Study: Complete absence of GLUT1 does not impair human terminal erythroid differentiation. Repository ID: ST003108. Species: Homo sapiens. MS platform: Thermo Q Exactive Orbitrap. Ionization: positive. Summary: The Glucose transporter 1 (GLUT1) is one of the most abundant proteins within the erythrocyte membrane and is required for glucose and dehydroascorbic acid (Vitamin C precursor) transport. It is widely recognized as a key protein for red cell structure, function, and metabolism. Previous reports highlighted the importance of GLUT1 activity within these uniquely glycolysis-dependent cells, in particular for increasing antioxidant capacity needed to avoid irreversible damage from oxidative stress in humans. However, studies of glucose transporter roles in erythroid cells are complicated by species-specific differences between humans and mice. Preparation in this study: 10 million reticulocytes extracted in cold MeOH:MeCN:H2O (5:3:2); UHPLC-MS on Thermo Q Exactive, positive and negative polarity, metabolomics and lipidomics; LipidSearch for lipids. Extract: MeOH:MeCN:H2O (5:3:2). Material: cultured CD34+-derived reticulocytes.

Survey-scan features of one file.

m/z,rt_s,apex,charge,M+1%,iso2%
135.9255,246,3.0e4,-,-,-
187.9596,246,2.9e4,-,-,-
141.9353,246,2.8e4,-,-,-
206.9381,246,2.7e4,-,-,-
156.9825,246,2.1e4,-,-,-
311.4528,246,5.6e4,-,-,-
70.9587,246,4.3e4,-,-,-
116.9765,246,2.8e4,-,-,-
128.0706,246,2.4e4,-,-,-
112.9720,247,3.4e4,-,-,-
125.0962,247,2.8e4,-,-,-
99.9697,247,2.3e4,-,-,-
117.1025,247,2.2e4,-,-,-
98.0605,247,2.2e4,-,-,-
78.5011,248,1.4e5,-,-,-
122.0715,248,4.9e4,-,-,-
226.9541,248,3.4e4,-,-,-
71.9302,248,2.1e4,-,-,-
169.9973,248,2.3e4,-,-,-
86.5062,248,5.7e4,-,-,-
373.0975,248,2.6e4,-,-,-
97.0163,248,2.0e4,-,-,-
167.9815,248,1.9e4,-,-,-
171.9928,249,2.5e5,-,-,-
236.9384,249,9.1e4,-,-,-
128.9709,249,6.6e4,-,-,-
204.0865,249,3.7e4,-,-,-
177.0643,249,3.2e4,-,-,-
255.9386,249,2.8e4,-,-,-
157.9884,249,2.6e4,-,-,-
84.0644,249,2.5e4,-,-,-
156.9747,249,1.7e4,-,-,-
208.9436,249,4.8e4,-,-,-
92.0069,250,4.6e4,-,-,-
112.5199,250,5.4e4,-,-,-
145.9296,251,8.6e4,-,-,-
159.9455,251,3.2e4,-,-,-
117.0660,251,2.8e4,-,-,-
296.8593,251,2.4e4,-,-,-
123.9697,251,2.2e4,-,-,-
97.0100,251,2.2e4,-,-,-
195.9119,251,2.2e4,-,-,-
140.9854,251,2.1e4,-,-,-
127.9797,251,2.1e4,-,-,-
136.0617,251,1.3e5,-,-,-
87.5063,251,9.7e4,-,-,-
159.9649,251,5.2e4,-,-,-
313.9048,251,2.4e4,-,-,-
138.9719,251,2.3e4,-,-,-
108.5179,252,2.9e4,-,-,-
285.9169,252,2.4e4,-,-,-
295.1098,252,1.8e4,-,-,-
98.9713,252,1.8e4,-,-,-
129.1023,252,1.7e4,-,-,-
172.9771,253,1.6e5,-,-,-
248.9006,253,1.9e4,-,-,-
88.0049,253,2.0e5,-,-,-
226.9542,253,3.4e4,-,-,-
462.1459,253,2.8e4,-,-,-
281.9457,253,2.3e4,-,-,-
141.9354,253,2.3e4,-,-,-
149.0597,253,1.7e4,-,-,-
151.9406,253,1.7e4,-,-,-
234.9468,253,1.4e4,-,-,-
138.9643,254,1.8e4,-,-,-
281.8753,254,2.6e4,-,-,-
87.5064,255,8.8e4,-,-,-
88.5039,255,1.9e4,-,-,-
110.0605,255,1.4e4,-,-,-
224.8814,255,2.2e4,-,-,-
84.0645,255,1.6e4,-,-,-
215.9116,255,1.4e4,-,-,-
194.1176,256,1.9e4,-,-,-
121.9570,256,1.7e4,-,-,-
313.9052,256,1.2e4,-,-,-
149.9611,257,2.4e4,-,-,-
143.1066,257,1.4e4,-,-,-
117.9351,258,1.2e5,-,-,-
78.9997,258,1.1e5,-,-,-
224.9881,258,1.4e4,-,-,-
183.1017,258,1.3e4,-,-,-
90.9773,259,1.3e4,-,-,-
78.9997,260,8.4e4,-,-,-
151.0243,260,1.2e4,-,-,-
97.0100,260,2.1e4,-,-,-
132.9585,260,1.3e4,-,-,-
215.9115,261,1.4e4,-,-,-
234.9473,261,1.3e4,-,-,-
226.0523,261,1.2e4,-,-,-
140.9855,261,1.1e4,-,-,-
97.0767,261,1.4e4,-,-,-
148.0185,262,1.4e4,-,-,-
217.9567,262,1.2e4,-,-,-
78.9997,263,7.8e4,-,-,-
195.9121,263,2.1e4,-,-,-
759.2218,263,1.3e4,-,-,-
70.5151,263,1.2e4,-,-,-
199.1691,263,1.2e4,-,-,-
201.9718,264,1.5e4,-,-,-
164.9948,264,1.3e4,-,-,-
